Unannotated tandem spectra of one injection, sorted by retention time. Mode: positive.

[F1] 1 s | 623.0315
peak_mz = 289.9312 290.9162 329.9483 331.9434 351.9518 373.9556 393.9644 413.9704 415.9667 455.9824 457.9765 475.9908 477.9853 478.9829 540.0047 541.0060 558.0150 623.0313
I = 7.0 4.4 4.3 10.1 9.9 4.0 20.9 13.5 12.1 15.8 5.3 19.0 36.0 4.1 94.8 10.1 29.7 100.0

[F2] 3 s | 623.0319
peak_mz = 287.9355 289.9298 331.9443 351.9509 393.9631 413.9686 415.9659 455.9833 457.9807 475.9888 477.9837 540.0037 541.0047 558.0139 623.0311
I = 4.0 4.8 8.7 5.3 15.9 10.6 9.4 15.2 5.3 19.3 28.4 86.5 7.3 25.8 100.0

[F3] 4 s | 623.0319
peak_mz = 289.9310 331.9439 351.9506 393.9626 413.9696 415.9646 455.9846 457.9804 475.9903 477.9855 540.0037 541.0027 558.0140 623.0327
I = 4.4 8.5 5.1 15.0 10.9 11.6 15.0 4.4 15.3 28.9 84.9 9.7 25.0 100.0

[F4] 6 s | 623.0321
peak_mz = 289.9308 331.9449 351.9502 353.9454 373.9557 393.9631 413.9694 415.9649 455.9830 457.9781 475.9880 477.9854 540.0040 541.0086 558.0149 623.0319
I = 4.8 10.7 6.5 5.4 5.3 19.4 10.1 12.9 15.1 4.7 16.9 33.3 82.1 9.3 25.0 100.0

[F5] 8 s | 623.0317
peak_mz = 289.9306 331.9418 351.9519 393.9635 413.9710 415.9667 455.9829 457.9785 475.9887 477.9853 540.0028 541.0067 558.0144 623.0317
I = 5.8 7.4 5.6 16.3 11.3 10.4 14.9 5.1 18.2 33.1 81.8 7.9 21.8 100.0

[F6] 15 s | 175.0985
peak_mz = 68.0162 70.0335 71.0180 71.0371 72.0489 84.0497 88.0463 97.0471 98.0319 112.0601 116.0441 130.0722 131.0757 158.0713 175.0979
I = 1.9 100.0 3.3 3.9 2.3 1.7 2.2 1.3 3.7 3.3 10.4 20.2 1.5 2.4 7.1

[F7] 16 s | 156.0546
peak_mz = 81.0145 82.0226 83.0305 84.0343 93.0158 94.0199 95.0317 110.0444 111.0453 156.0541
I = 8.2 17.1 46.3 2.4 42.8 1.7 16.7 100.0 3.7 1.2

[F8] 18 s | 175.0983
peak_mz = 68.0212 70.0333 71.0168 71.0376 72.0476 73.0309 84.0510 84.9983 95.0311 98.0309 99.0152 111.0259 112.0605 113.0427 116.0444 130.0734 158.0698 175.0971
I = 1.1 100.0 2.9 2.9 1.9 1.5 2.6 1.3 1.2 3.6 1.4 1.2 3.8 2.3 11.9 22.1 5.1 8.5

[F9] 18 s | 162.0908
peak_mz = 58.0362 60.0489 84.0135 84.0523 84.9990 86.0010 98.0329 100.0486 101.0322 102.0640 103.0110 103.0659 104.0148 105.0168 156.9518 162.0904
I = 2.2 4.3 9.0 3.2 48.3 5.2 4.9 3.6 3.0 80.9 76.8 4.9 6.7 3.8 2.8 100.0

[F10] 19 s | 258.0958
peak_mz = 71.0414 86.0670 87.0701 98.9565 104.0797 105.0839 123.0304 124.0142 124.9748 125.0175 125.9784 142.9870 166.0418 184.0539 185.0574 258.0960
I = 2.8 27.8 1.4 16.2 65.1 2.8 1.7 68.2 100.0 3.2 1.8 1.4 14.0 53.9 2.0 4.7

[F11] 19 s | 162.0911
peak_mz = 60.0487 69.0040 79.0256 82.0362 84.0156 84.0508 84.9991 86.0020 87.9921 98.0324 99.0180 102.0645 103.0110 104.0145 115.0061 118.0394 138.9392 162.0912
I = 2.3 2.9 2.3 2.7 12.5 3.4 51.1 2.4 5.7 19.9 2.9 68.2 74.0 2.9 2.6 5.5 4.7 100.0

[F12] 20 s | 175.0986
peak_mz = 70.0336 71.0200 71.0386 72.0485 84.0514 86.9961 87.0154 98.0325 110.0307 112.0645 114.0284 116.0452 126.0026 127.0095 129.0748 130.0729 158.0732 175.0965
I = 100.0 2.4 4.8 3.7 3.3 4.7 2.9 2.6 2.4 2.9 5.3 20.0 4.7 2.6 2.4 30.9 3.8 6.8

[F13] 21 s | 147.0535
peak_mz = 60.9786 67.0232 70.0335 71.0386 72.0126 72.0494 73.0329 73.9927 84.0147 84.0513 85.0163 87.0133 88.0467 98.0336 99.0165 102.0274 116.0428 130.0252
I = 1.5 2.0 100.0 3.1 1.4 13.4 5.3 1.7 71.4 5.2 3.3 1.6 2.2 3.1 2.7 2.1 6.9 3.6

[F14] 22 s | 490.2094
peak_mz = 70.0329 86.0670 98.0323 113.0080 116.0446 117.0482 129.0778 130.0257 133.0071 136.0380 147.0532 148.0377 148.0741 149.0785 150.0361 152.0345 247.1133 268.0898
I = 7.4 4.1 13.3 34.9 100.0 6.1 4.8 6.5 5.9 20.1 3.8 4.3 69.2 4.6 10.4 4.8 7.7 9.1

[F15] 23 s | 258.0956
peak_mz = 84.0151 84.0511 86.0671 98.9559 104.0797 112.0243 124.0141 124.9747 125.0176 129.0779 130.0256 130.0615 132.0773 147.0536 147.0918 166.0413 184.0536 243.1556
I = 16.4 100.0 46.9 9.4 42.3 8.5 70.3 63.0 3.9 6.1 59.1 7.6 7.0 12.3 3.4 12.8 30.8 3.9

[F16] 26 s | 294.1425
peak_mz = 86.0668 87.0020 88.0098 97.0004 98.0684 112.0130 127.0143 128.0825 132.0777 143.0343 161.0467 168.0807 210.0943 212.1105 230.1224 231.1259 258.1193 276.1299
I = 10.9 6.8 7.4 6.0 6.5 8.3 5.9 11.1 8.7 9.7 20.1 5.6 5.9 32.5 100.0 9.3 43.7 22.4

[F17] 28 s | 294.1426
peak_mz = 84.0511 86.0669 87.0016 88.0098 98.0692 112.0133 127.0148 128.0820 132.0770 143.0344 161.0464 166.0513 210.0951 212.1110 230.1223 231.1246 258.1187 276.1302
I = 13.6 14.3 11.3 10.7 7.5 10.5 6.9 12.1 5.7 13.8 21.6 6.0 6.0 34.2 100.0 8.7 44.2 22.0

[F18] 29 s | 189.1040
peak_mz = 69.0365 84.0136 84.0499 84.9290 86.0317 86.0672 91.0256 98.0327 100.0583 112.0495 118.9162 127.0701 129.0473 142.0998 152.9640 174.0561 187.1090
I = 4.4 7.3 10.5 5.3 6.2 100.0 5.2 3.9 8.2 4.1 3.9 4.8 6.2 13.3 6.6 4.3 15.1

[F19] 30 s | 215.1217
peak_mz = 70.0336 72.0497 82.0321 84.0507 85.0010 110.0441 114.0285 116.0447 117.0314 117.0461 120.0556 121.0513 129.0775 130.0262 138.0779 156.0497 182.0729 183.0756
I = 41.9 42.2 3.7 4.5 3.0 5.4 2.4 100.0 2.2 3.1 3.1 2.9 2.5 4.3 5.1 2.7 3.1 3.0

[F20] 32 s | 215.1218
peak_mz = 70.0331 72.0486 84.0510 84.9304 88.0836 91.0263 98.0322 116.0446 117.0487 154.0621
I = 34.0 49.2 12.8 6.2 5.0 4.8 8.5 100.0 5.6 4.8

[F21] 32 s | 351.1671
peak_mz = 86.0654 96.0151 120.0569 128.0824 154.0268 164.0851 165.0875 189.1038 194.1012 202.0499 212.1109 230.0617 230.1232 231.1260 267.1199 268.1203 297.1300 315.1432
I = 9.6 6.5 15.5 8.1 11.5 56.8 7.4 8.7 10.2 10.8 34.8 11.2 51.9 11.8 100.0 12.0 21.8 21.2

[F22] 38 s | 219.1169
peak_mz = 86.0668 87.0697 96.0533 97.9958 124.0510 128.0454 128.0826 130.0403 132.0187 132.0773 142.1001 146.0581 173.1078 184.0771 184.1129 202.0865 202.1259 203.1287
I = 100.0 5.4 6.2 11.3 18.6 8.7 11.0 7.5 7.3 38.9 14.6 46.5 13.9 5.8 24.7 6.9 57.0 6.4

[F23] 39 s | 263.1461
peak_mz = 82.0352 84.0141 84.0510 86.0668 100.0484 122.0703 124.0878 128.0459 129.0466 130.0613 150.0686 160.0754 168.0813 174.0552 190.0520 214.0874 228.1049 246.1180
I = 17.6 12.0 8.9 10.5 8.4 19.5 9.2 100.0 8.3 7.7 7.5 8.1 17.6 19.2 8.6 6.2 5.6 12.0

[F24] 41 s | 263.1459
peak_mz = 82.0349 84.0141 84.0504 86.0662 100.0486 122.0708 124.0874 128.0459 129.0492 130.0621 150.0694 156.0435 160.0756 168.0805 174.0560 190.0521 214.0910 246.1182
I = 22.5 12.0 7.8 6.0 15.5 17.7 12.1 100.0 6.2 5.7 4.7 6.9 7.0 20.9 23.3 4.8 5.7 4.5

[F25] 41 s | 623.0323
peak_mz = 289.9294 331.9426 351.9508 393.9618 413.9710 415.9659 455.9832 457.9781 475.9899 477.9851 478.9889 540.0038 541.0065 558.0157 623.0315
I = 5.1 11.8 6.6 18.9 10.9 13.8 18.2 6.0 17.9 34.2 4.6 88.3 9.8 30.7 100.0

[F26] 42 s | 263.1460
peak_mz = 82.0347 84.0148 86.0673 100.0483 107.0587 116.0447 122.0704 124.0872 128.0454 129.0493 130.0614 156.0437 160.0753 168.0809 174.0556 197.1097 214.0892 228.1091
I = 19.0 9.7 11.6 18.2 5.6 5.2 21.5 12.7 100.0 11.4 12.9 6.9 8.5 14.1 22.9 7.3 9.8 6.5

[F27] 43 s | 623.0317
peak_mz = 289.9301 331.9440 351.9508 393.9651 413.9698 415.9641 455.9827 457.9772 475.9891 477.9846 540.0045 541.0072 558.0149 623.0317
I = 4.5 8.7 5.7 16.8 12.7 11.2 15.6 5.1 17.4 29.9 81.6 11.0 26.2 100.0

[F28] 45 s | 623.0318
peak_mz = 331.9437 351.9495 393.9630 413.9684 415.9662 455.9821 457.9766 475.9902 477.9842 540.0035 541.0079 558.0152 623.0313
I = 7.3 6.8 17.9 9.5 14.1 13.6 5.1 17.0 30.2 80.8 9.2 26.5 100.0

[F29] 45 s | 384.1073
peak_mz = 120.0556 136.0375 148.0383 162.0557 163.0589 188.0370 189.0385 192.0325 193.0349 206.0493 207.0546 216.0367 234.0464 235.0487 252.0578 253.0599 254.0615 384.1071
I = 1.8 17.7 2.8 28.2 3.5 19.3 1.7 16.6 1.5 9.8 1.1 1.2 16.1 2.2 100.0 11.1 1.3 1.3

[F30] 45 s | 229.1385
peak_mz = 70.0332 84.0130 84.9988 86.0663 91.0228 96.9992 110.0426 114.0652 123.0007 135.0439 141.0781 167.0413 175.0947 183.1296 229.1402
I = 100.0 3.9 28.9 10.5 5.1 4.0 3.9 3.7 4.0 5.5 7.0 5.9 3.5 3.7 14.9

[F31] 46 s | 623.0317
peak_mz = 289.9305 331.9456 351.9492 353.9482 393.9623 413.9701 415.9662 455.9828 457.9812 475.9909 477.9847 540.0030 541.0071 558.0145 623.0312
I = 4.1 8.4 4.1 4.6 14.9 11.6 8.7 15.6 4.8 15.4 30.5 87.0 7.9 23.6 100.0

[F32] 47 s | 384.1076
peak_mz = 120.0552 136.0379 137.0424 148.0393 162.0559 163.0589 188.0374 192.0320 198.0734 206.0488 234.0461 246.0948 252.0576 253.0597 264.1075 301.1063 349.1306 384.1033
I = 5.1 17.1 1.9 2.1 28.1 2.0 14.2 15.5 4.7 13.1 19.5 2.1 100.0 9.5 3.5 5.7 2.2 2.7

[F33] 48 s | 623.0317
peak_mz = 289.9298 331.9439 351.9514 393.9644 413.9699 415.9671 455.9832 457.9802 475.9894 477.9844 540.0037 541.0052 558.0134 623.0307
I = 4.4 7.1 6.9 17.0 10.6 10.1 16.3 4.0 16.4 29.3 82.8 8.5 27.5 100.0

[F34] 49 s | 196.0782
peak_mz = 91.0254 94.0129 103.0268 105.0428 108.0298 109.0379 118.0158 118.0394 119.0464 121.0393 123.0549 133.0404 134.0409 135.0441 137.0358 138.0390 150.0686 161.0378
I = 13.6 20.1 11.1 10.7 8.8 71.1 11.4 51.6 16.6 52.0 9.4 51.4 6.1 27.8 100.0 6.3 86.3 7.9

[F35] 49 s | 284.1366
peak_mz = 91.0248 103.0270 105.0430 106.0467 117.0437 134.0721 143.0360 146.0730 152.0353 188.0869 200.0873 204.0836 206.1031 230.1018 248.1122 249.1198 266.1246 267.1278
I = 2.0 3.0 100.0 7.8 1.5 27.4 1.7 1.5 1.7 1.7 1.4 1.7 1.6 1.9 18.0 2.9 56.6 5.6

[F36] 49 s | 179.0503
peak_mz = 77.0084 79.0238 91.0254 94.0128 95.0209 103.0266 105.0174 105.0418 107.0226 108.0306 109.0380 110.0412 118.0153 119.0231 133.0408 134.0472 137.0356 138.0394
I = 17.1 8.2 12.4 64.8 10.6 15.5 14.8 6.1 6.1 6.6 100.0 4.7 15.6 7.2 41.6 11.3 59.6 4.6

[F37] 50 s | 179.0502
peak_mz = 77.0078 79.0235 90.0171 91.0253 94.0128 95.0196 103.0269 105.0174 105.0426 107.0220 109.0379 110.0412 118.0152 119.0219 133.0406 134.0477 137.0357 138.0397
I = 20.4 7.5 6.1 10.5 64.7 11.4 16.3 12.4 8.7 5.2 100.0 5.4 13.9 8.0 33.3 8.3 58.5 4.8

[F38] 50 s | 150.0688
peak_mz = 77.0078 89.0090 90.0175 91.0251 103.0272 106.0381 107.0226 107.0451 108.0299 117.0316 118.0158 118.0392 119.0465 121.0394 133.0399 134.0362 135.0432 150.0690
I = 10.8 10.2 18.8 53.3 21.6 19.3 10.8 10.0 27.7 22.5 23.9 60.9 32.3 100.0 13.4 12.5 29.5 12.9

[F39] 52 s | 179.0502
peak_mz = 77.0079 79.0240 90.0172 91.0257 94.0128 95.0195 103.0267 105.0178 105.0427 107.0219 108.0290 109.0379 110.0418 118.0157 119.0233 133.0405 134.0477 137.0358
I = 21.6 9.0 6.3 13.2 73.0 13.6 15.9 15.1 9.1 6.5 6.1 100.0 6.3 16.4 8.8 33.9 7.9 59.1

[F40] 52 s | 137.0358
peak_mz = 66.0167 77.0080 78.0150 79.0240 91.0240 93.0047 94.0127 95.0196 103.0258 105.0177 105.0434 107.0220 108.0316 109.0376 121.0002
I = 4.8 44.8 4.6 8.8 13.5 7.8 100.0 23.4 4.1 31.8 5.1 12.7 2.8 17.5 3.7

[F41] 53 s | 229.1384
peak_mz = 69.0391 70.0335 71.0367 84.0511 84.9985 86.0667 116.0444 117.0461 127.0035 129.0780 132.0567 145.0372 152.9986 165.1175 190.9927 200.9873 229.1365
I = 3.7 100.0 2.9 3.6 6.4 66.2 82.4 3.6 2.3 2.6 1.5 1.5 2.1 1.6 1.6 2.3 10.4

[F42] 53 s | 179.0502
peak_mz = 77.0077 79.0245 91.0254 94.0128 95.0205 103.0270 105.0172 105.0428 107.0221 108.0309 109.0385 110.0414 118.0152 119.0227 133.0404 134.0463 137.0363 138.0394
I = 23.7 5.5 11.4 71.6 14.0 14.3 13.6 6.2 5.9 5.3 100.0 5.0 19.8 9.0 28.8 10.2 46.0 4.7

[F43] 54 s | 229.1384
peak_mz = 68.0151 69.0372 70.0333 71.0355 72.9973 84.0517 84.9991 86.0668 87.0705 97.0103 110.0406 116.0440 117.0479 129.0781 131.0391 154.9793 166.0618 229.1375
I = 1.4 3.7 100.0 5.8 1.6 1.3 3.9 67.4 2.6 1.4 2.3 94.8 5.2 2.6 1.3 1.6 1.5 6.4

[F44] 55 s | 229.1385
peak_mz = 68.0198 69.0380 70.0335 71.0360 72.0484 84.0505 86.0670 87.0711 116.0444 117.0464 120.0582 129.0805 156.0574 158.0696 168.0558 183.0715 185.0553 229.1371
I = 2.2 5.6 69.3 3.6 4.7 5.0 78.6 2.5 100.0 3.1 1.3 1.4 1.4 1.2 1.7 2.4 1.6 2.3

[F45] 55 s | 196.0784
peak_mz = 91.0256 94.0128 98.0315 103.0271 105.0422 108.0302 109.0381 117.0306 118.0150 118.0394 119.0468 121.0392 123.0551 133.0401 134.0441 135.0441 137.0359 150.0683
I = 17.4 20.7 19.3 12.1 12.3 17.3 93.0 7.7 12.8 60.3 21.9 61.5 16.6 51.6 7.9 25.3 100.0 96.3

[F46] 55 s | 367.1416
peak_mz = 118.0393 130.0408 132.0567 144.0577 146.0367 156.0588 168.0597 170.0379 172.0422 183.0715 188.0516 189.0547 218.0488 229.0809 258.0983 276.1099 303.1237 332.1017
I = 9.5 32.2 16.7 32.0 67.5 38.3 13.7 12.7 7.6 19.1 100.0 11.2 14.8 38.8 19.5 14.1 8.6 27.3

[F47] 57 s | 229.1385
peak_mz = 69.0378 70.0339 72.0491 84.0167 84.0510 86.0666 87.0707 93.0423 98.0328 116.0448 117.0478 132.0757 156.0583 166.0406 183.0918 188.9965 229.1373
I = 4.5 31.7 19.4 1.9 3.7 77.4 1.7 1.6 1.9 100.0 5.7 2.7 2.0 1.4 1.8 1.5 1.4

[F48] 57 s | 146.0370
peak_mz = 89.0087 90.0172 91.0251 92.0290 103.0269 115.0276 116.0319 117.0312 118.0385 119.0420 123.9898 127.0283 128.0284 129.0389 142.0409 143.0497 144.0569 146.0359
I = 7.0 5.9 100.0 5.9 3.4 33.0 16.8 85.9 79.4 8.3 3.1 10.5 5.1 3.7 7.1 38.2 36.3 2.6

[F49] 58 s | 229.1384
peak_mz = 69.0387 70.0333 71.0365 72.0480 84.0148 84.0520 86.0669 87.0659 98.0343 116.0447 117.0479 118.0534 130.0610 160.9925 169.0542 183.0957 185.0512
I = 1.7 25.2 2.7 5.6 3.1 1.7 63.7 1.8 1.3 100.0 1.8 1.7 1.4 1.5 1.3 2.6 1.4

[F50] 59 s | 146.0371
peak_mz = 62.9925 84.0135 84.9314 89.0096 90.0164 91.0258 92.0304 115.0280 116.0320 117.0319 118.0398 119.0425 127.0311 128.0268 129.0298 142.0381 143.0494 144.0566
I = 5.5 7.4 5.8 13.3 7.0 100.0 7.6 15.6 9.5 77.4 61.0 8.9 7.0 8.9 4.7 7.8 32.7 26.8

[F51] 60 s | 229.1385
peak_mz = 67.0217 69.0370 70.0335 71.0373 72.0490 84.0149 84.9296 86.0668 87.0698 116.0447 117.0483 134.0119 138.0680 139.0612 140.0279 140.9657 165.0309 167.0343
I = 1.1 2.2 34.0 1.4 2.3 2.5 1.7 53.3 1.3 100.0 2.8 1.2 1.7 1.1 1.5 1.4 2.5 1.1

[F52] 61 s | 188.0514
peak_mz = 70.0331 91.0250 115.0278 116.0332 117.0332 118.0394 119.0426 127.0284 128.0248 132.0580 142.0423 143.0501 144.0565 145.0403 146.0373 147.0378 155.0415 170.0390
I = 2.3 14.9 25.0 5.2 14.1 100.0 5.8 3.2 2.1 3.2 21.6 51.9 19.7 2.0 28.0 3.4 3.5 9.9

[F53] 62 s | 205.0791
peak_mz = 91.0252 115.0275 117.0340 118.0395 119.0421 130.0406 132.0570 142.0414 143.0497 144.0571 145.0619 146.0370 147.0397 158.0959 159.0699 170.0401 171.0428 188.0496
I = 6.2 16.3 9.8 100.0 4.0 20.3 22.5 16.9 42.0 36.2 3.3 80.9 5.2 4.7 11.0 14.1 3.3 13.9

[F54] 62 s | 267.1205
peak_mz = 74.0289 105.0448 120.0552 121.0588 129.0788 136.0382 146.0366 162.0343 166.0642 176.0869
I = 21.6 4.7 100.0 9.2 5.5 12.5 5.1 4.4 20.3 6.4

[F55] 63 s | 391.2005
peak_mz = 116.0440 128.0823 150.0684 164.0865 194.0983 212.1112 229.1384 230.1225 231.1250 242.0854 248.1337 307.1532 308.1542 309.1683 355.1753 356.1804 357.1882 373.1917
I = 8.3 4.6 6.4 14.3 5.4 16.4 6.6 100.0 9.2 5.4 6.4 26.3 4.8 9.5 26.7 4.6 5.1 6.0

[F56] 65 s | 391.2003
peak_mz = 116.0452 164.0862 184.0784 194.0976 212.1101 213.1173 229.1409 230.1222 231.1266 248.1331 307.1538 308.1567 309.1681 337.1605 355.1768 356.1806 357.1918 373.1892
I = 8.1 13.0 4.8 5.2 15.7 5.6 3.8 100.0 10.9 7.0 24.3 4.8 11.9 3.8 25.8 5.3 3.6 5.4

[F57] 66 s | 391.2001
peak_mz = 102.0282 116.0471 128.0478 128.0821 150.0706 164.0852 184.0753 194.0990 212.1104 230.1226 231.1253 242.0872 248.1366 307.1531 308.1569 309.1670 355.1770 373.1880
I = 8.6 7.2 5.7 4.9 7.8 17.3 5.5 8.1 16.4 100.0 15.8 7.8 4.8 31.4 10.1 11.4 24.1 8.7

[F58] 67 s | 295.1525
peak_mz = 84.0140 86.0674 91.0276 102.0281 103.0289 107.0203 119.0216 120.0547 121.0584 129.0787 135.0909 136.0381 137.0412 147.0204 165.0353 166.0653 179.1193 231.0941
I = 21.8 25.6 4.0 7.9 6.2 4.6 6.1 100.0 5.8 4.6 3.8 63.0 4.0 3.8 15.4 25.5 3.9 11.2

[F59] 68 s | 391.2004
peak_mz = 86.0674 102.0290 116.0443 159.0558 164.0869 194.0963 196.1147 212.1114 230.1233 231.1253 242.0880 248.1375 307.1541 308.1555 309.1697 355.1780 356.1778 373.1858
I = 3.8 3.1 7.0 3.5 9.7 3.8 3.7 12.4 100.0 8.6 3.7 3.2 17.7 5.1 10.9 18.6 4.0 5.0

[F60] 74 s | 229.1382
peak_mz = 70.0333 72.0499 84.9306 86.0675 116.0444 116.9854 132.0773
I = 15.6 30.1 4.5 42.7 100.0 5.7 5.7

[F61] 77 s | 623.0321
peak_mz = 289.9298 290.9144 291.9270 331.9425 351.9511 353.9478 393.9624 413.9684 415.9660 455.9823 457.9803 475.9873 477.9845 540.0040 541.0046 558.0153 623.0315
I = 4.5 3.8 4.4 9.9 6.2 4.0 18.5 11.1 11.9 17.4 7.7 18.7 31.4 90.0 8.0 26.7 100.0

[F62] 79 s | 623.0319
peak_mz = 269.9240 289.9315 329.9474 331.9447 351.9523 353.9473 393.9638 413.9698 415.9662 455.9839 457.9765 475.9884 477.9856 478.9803 540.0032 541.0078 558.0147 623.0312
I = 4.0 7.4 4.2 11.5 8.3 4.4 19.2 10.1 13.8 17.6 4.3 19.3 34.6 4.3 90.7 9.6 29.1 100.0

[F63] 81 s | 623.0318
peak_mz = 289.9317 331.9438 333.9393 351.9505 353.9468 373.9560 393.9638 413.9697 415.9664 455.9832 457.9767 475.9891 477.9850 478.9822 540.0039 541.0058 558.0139 623.0314
I = 5.1 8.2 4.1 6.1 4.6 5.2 16.1 10.7 10.0 15.7 5.3 16.2 32.6 4.0 85.7 7.9 28.7 100.0

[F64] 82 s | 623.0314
peak_mz = 287.9327 289.9309 331.9434 351.9507 393.9637 395.9603 413.9708 415.9655 455.9833 457.9817 475.9901 477.9851 478.9809 540.0037 541.0041 558.0170 559.0186 623.0326
I = 4.4 5.7 12.0 6.1 20.2 5.4 12.8 12.5 14.6 5.3 24.2 37.8 4.7 84.8 9.9 31.1 4.5 100.0

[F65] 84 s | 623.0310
peak_mz = 287.9362 289.9308 331.9431 351.9503 353.9464 373.9567 393.9642 413.9699 415.9667 455.9825 457.9821 475.9897 477.9847 540.0038 541.0057 558.0145 623.0313
I = 4.0 5.9 10.7 7.1 4.1 3.9 18.3 11.6 11.3 19.8 4.7 14.7 29.7 88.0 9.1 32.7 100.0

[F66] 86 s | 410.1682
peak_mz = 95.0306 124.9910 126.0001 127.0078 128.0090 186.0832 203.0449 217.0627 243.0803 247.0410 248.0447 263.0703 289.0900 307.0992 308.0995 311.1835 366.1743 367.1805
I = 10.7 12.9 14.4 100.0 9.9 9.5 20.8 34.0 20.5 40.3 12.5 26.6 11.4 56.2 10.2 9.5 56.2 11.6

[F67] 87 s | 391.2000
peak_mz = 116.0447 128.0842 150.0724 164.0850 182.0980 183.1057 198.0903 210.0942 212.1087 216.1066 229.1385 230.1233 231.1263 242.0859 307.1523 309.1692 355.1791 356.1810
I = 10.1 5.6 8.0 7.2 8.1 4.8 5.1 8.1 13.3 16.0 8.1 100.0 21.0 9.6 33.0 20.3 31.5 5.5

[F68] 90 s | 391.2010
peak_mz = 116.0437 150.0692 164.0851 194.0997 198.0937 212.1100 213.1162 216.1052 230.1229 231.1255 242.0882 307.1525 308.1580 309.1707 339.1799 355.1789 357.1925 373.1898
I = 8.4 11.7 10.7 10.0 7.0 16.5 7.5 24.0 100.0 14.1 6.1 29.8 5.6 16.0 6.4 28.6 7.1 5.8

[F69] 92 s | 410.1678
peak_mz = 91.0259 124.9923 127.0071 128.0110 163.0541 203.0493 217.0617 219.0784 243.0786 245.0598 247.0389 263.0703 263.1067 289.0869 307.1008 308.1028 366.1749 367.1781
I = 13.0 16.1 100.0 9.2 13.9 11.8 32.8 15.1 33.1 9.5 57.6 32.8 9.4 14.1 40.9 9.1 54.8 12.9

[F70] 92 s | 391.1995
peak_mz = 86.0661 116.0448 150.0674 164.0858 198.0949 210.0944 212.1102 213.1167 216.1053 229.1395 230.1231 231.1258 248.1343 307.1551 309.1684 339.1786 355.1754 357.1917
I = 5.1 11.8 9.1 10.0 8.9 6.0 11.4 4.7 22.2 5.9 100.0 16.3 6.4 34.0 18.8 8.2 33.5 8.4

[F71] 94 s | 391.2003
peak_mz = 86.0665 164.0857 182.0988 194.0983 198.0936 212.1116 213.1172 216.1061 229.1364 230.1228 231.1243 242.0879 248.1364 307.1550 308.1572 309.1714 355.1814 357.1894
I = 8.4 19.3 6.9 10.6 11.9 32.5 7.3 16.9 8.6 100.0 16.1 8.1 8.0 44.5 8.7 25.7 35.1 11.0

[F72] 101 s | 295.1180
peak_mz = 84.0144 103.0265 104.0311 119.0465 120.0555 121.0584 131.0250 136.0514 149.0359 160.0733 166.0655 170.0761 186.0710 189.0550 221.1462 230.1020 232.0828 248.1130
I = 10.2 9.5 5.3 7.3 100.0 9.5 8.9 17.3 4.6 5.7 10.7 14.3 22.9 4.9 8.6 9.2 5.6 7.0

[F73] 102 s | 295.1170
peak_mz = 84.0141 102.0272 103.0255 119.0244 120.0551 121.0585 130.0253 131.0249 136.0513 166.0650 170.0771 184.0915 186.0706 221.1468 230.1006 232.0809 248.1137 278.0894
I = 17.5 3.8 8.2 3.6 100.0 6.3 4.0 9.9 17.5 12.2 4.7 4.6 12.8 7.9 12.7 9.9 4.1 4.0

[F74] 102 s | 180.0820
peak_mz = 77.0077 91.0249 93.0400 103.0265 104.0279 105.0097 106.0382 108.0179 120.0556 121.0389 122.9220 123.0493 140.9359
I = 3.2 10.0 11.2 42.7 6.5 3.6 3.2 4.2 100.0 8.4 4.0 3.1 3.1

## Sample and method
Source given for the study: Several mushrooms species
MS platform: impact HD
Study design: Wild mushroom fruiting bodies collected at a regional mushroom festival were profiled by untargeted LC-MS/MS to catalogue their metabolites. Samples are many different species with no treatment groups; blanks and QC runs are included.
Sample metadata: extract: methanol; setting: wild collected, mushroom festival, rural; material: mushroom fruiting body tissue
Title: Mount Pisgah Mushrooms 2019 Samples
Tags: Mushrooms, Mount Pisgah
